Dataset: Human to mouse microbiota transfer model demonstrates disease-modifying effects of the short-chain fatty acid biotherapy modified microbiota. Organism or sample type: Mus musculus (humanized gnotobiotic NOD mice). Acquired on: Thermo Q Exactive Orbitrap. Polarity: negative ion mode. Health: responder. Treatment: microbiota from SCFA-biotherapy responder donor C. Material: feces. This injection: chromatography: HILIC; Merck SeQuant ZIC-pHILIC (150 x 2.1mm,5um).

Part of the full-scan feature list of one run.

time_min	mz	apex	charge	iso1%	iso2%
4.80	235.0435	1.3e6	-	-	-
4.80	309.2068	8.3e5	-	-	-
4.82	504.3399	1.8e6	-	-	-
4.82	355.2854	1.5e6	-	-	-
4.82	425.2483	1.1e6	-	-	-
4.83	277.1559	1.6e6	-	-	-
4.83	297.0408	1.2e6	-	-	-
4.83	500.2699	9.7e5	-	-	-
4.85	221.0277	2.1e6	-	-	-
4.85	815.5651	1.7e6	-	-	-
4.85	519.3294	1.5e6	-	-	-
4.85	311.1620	8.6e5	-	-	-
4.85	475.2562	8.1e5	-	-	-
4.85	367.1763	8.0e5	-	-	-
4.86	255.1237	2.1e6	-	-	-
4.86	358.1408	1.5e6	-	-	-
4.86	374.1652	1.5e6	-	-	-
4.86	490.2186	1.4e6	-	-	-
4.86	417.2492	1.4e6	-	-	-
4.86	543.2441	1.4e6	-	-	-
4.86	319.1305	1.4e6	-	-	-
4.86	515.1216	1.2e6	-	-	-
4.86	315.1441	1.0e6	-	-	-
4.86	340.1875	1.0e6	-	-	-
4.86	175.0976	1.0e6	-	-	-
4.86	303.1814	1.0e6	-	-	-
4.86	299.1864	1.0e6	-	-	-
4.86	676.3359	9.2e5	-	-	-
4.88	408.1489	2.5e6	-	-	-
4.88	281.1403	2.4e6	-	-	-
4.88	266.1272	2.3e6	-	-	-
4.88	357.1665	2.3e6	-	-	-
4.88	401.2170	2.2e6	-	-	-
4.88	242.1416	1.9e6	-	-	-
4.88	592.2250	1.9e6	-	-	-
4.88	265.1445	1.9e6	-	-	-
4.88	403.2333	1.8e6	-	-	-
4.88	403.2069	1.8e6	-	-	-
4.88	275.1868	1.5e6	-	-	-
4.88	446.1570	1.5e6	-	-	-
4.88	293.1329	1.4e6	-	-	-
4.88	215.6175	1.4e6	-	-	-
4.88	442.1944	1.3e6	-	-	-
4.88	329.1967	1.3e6	-	-	-
4.88	253.1080	1.2e6	-	-	-
4.88	501.3562	1.2e6	-	-	-
4.88	247.5987	1.2e6	-	-	-
4.88	313.1651	1.0e6	-	-	-
4.88	375.2020	1.0e6	-	-	-
4.88	408.1766	1.0e6	-	-	-
4.88	342.1011	9.8e5	-	-	-
4.88	289.1658	9.7e5	-	-	-
4.88	195.0777	8.9e5	-	-	-
4.88	363.2177	8.9e5	-	-	-
4.88	214.1086	7.8e5	-	-	-
4.88	284.1129	7.8e5	-	-	-
4.88	103.0400	7.6e5	-	-	-
4.88	114.0559	7.4e5	-	-	-
4.89	319.0739	2.4e6	2	45	-
4.89	242.6086	2.3e6	-	-	-
4.89	390.1666	2.3e6	-	-	-
4.89	315.1809	2.2e6	-	-	-
4.89	263.6282	2.2e6	-	-	-
4.89	272.0929	2.1e6	-	-	-
4.89	318.1501	2.0e6	-	-	-
4.89	425.2185	2.0e6	-	-	-
4.89	300.1929	1.8e6	-	-	-
4.89	201.1133	1.7e6	-	-	-
4.89	389.2528	1.7e6	-	-	-
4.89	356.1827	1.6e6	-	-	-
4.89	319.2125	1.5e6	-	-	-
4.89	485.2210	1.5e6	-	-	-
4.89	157.0869	1.4e6	-	-	-
4.89	465.3238	1.4e6	-	-	-
4.89	255.1605	1.4e6	-	-	-
4.89	241.1445	1.3e6	-	-	-
4.89	287.1867	1.3e6	-	-	-
4.89	336.1562	1.3e6	-	-	-
4.89	309.1462	1.2e6	-	-	-
4.89	323.1617	1.2e6	-	-	-
4.89	203.5707	1.2e6	-	-	-
4.89	219.5878	1.1e6	-	-	-
4.89	546.2762	1.1e6	-	-	-
4.89	327.1028	1.0e6	-	-	-
4.89	363.2385	9.9e5	-	-	-
4.89	339.1784	9.7e5	-	-	-
4.89	227.0927	9.7e5	-	-	-
4.89	237.1131	8.8e5	-	-	-
4.89	173.1182	8.4e5	-	-	-
4.89	187.0975	7.8e5	-	-	-
4.91	115.0764	2.5e6	-	-	-
4.91	367.1512	2.2e6	-	-	-
4.91	405.1583	1.9e6	1	36	-
4.91	298.1420	1.9e6	-	-	-
4.91	276.6384	1.7e6	-	-	-
4.91	363.1527	1.6e6	-	-	-
4.91	387.1521	1.5e6	-	-	-
4.91	404.1949	1.4e6	-	-	-
4.91	223.1704	1.4e6	-	-	-
4.91	355.1768	1.2e6	-	-	-
